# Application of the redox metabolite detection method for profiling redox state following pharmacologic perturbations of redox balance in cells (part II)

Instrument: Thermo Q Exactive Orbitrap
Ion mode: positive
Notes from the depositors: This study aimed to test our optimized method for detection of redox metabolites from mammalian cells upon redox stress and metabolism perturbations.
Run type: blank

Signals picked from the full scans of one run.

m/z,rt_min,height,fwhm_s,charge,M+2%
211.133,2.39,5.2e4,26,-,-
397.270,2.39,5.1e4,13,-,-
473.103,2.39,4.7e4,9,-,-
353.266,2.39,4.0e4,11,-,-
625.236,2.39,3.8e4,9,-,-
246.134,2.43,5.5e4,31,-,-
252.025,2.43,4.5e4,11,-,-
204.123,2.43,4.4e4,13,-,-
687.201,2.46,5.4e4,11,-,-
254.994,2.46,5.1e4,13,-,-
268.190,2.46,4.5e4,22,-,-
145.986,2.50,5.5e4,17,-,-
228.123,2.50,5.5e4,28,-,-
170.129,2.50,4.3e4,11,-,-
209.069,2.54,5.4e4,17,-,-
242.284,2.54,5.3e4,20,-,-
128.071,2.54,4.5e4,9,-,-
146.092,2.57,5.1e4,20,-,-
155.070,2.57,4.7e4,13,-,-
224.165,2.57,3.9e4,11,-,-
140.082,2.61,5.3e4,11,-,-
166.108,2.65,5.3e4,33,-,-
248.113,2.65,5.3e4,13,-,-
344.034,2.65,4.8e4,9,-,-
215.164,2.65,4.7e4,13,-,-
533.443,2.65,4.7e4,13,-,-
178.036,2.65,4.6e4,15,-,-
266.160,2.65,4.2e4,13,-,-
173.154,2.68,5.0e4,9,-,-
223.064,2.68,5.0e4,11,-,-
317.192,2.68,4.9e4,9,-,-
202.922,2.68,4.5e4,9,-,-
220.133,2.76,5.4e4,11,-,-
402.094,2.76,5.4e4,15,-,-
279.232,2.76,5.2e4,20,-,-
512.416,2.76,5.2e4,31,-,-
340.348,2.76,4.5e4,9,-,-
402.883,2.76,4.3e4,20,-,-
546.401,2.76,4.3e4,9,-,-
308.279,2.76,4.0e4,7,-,-
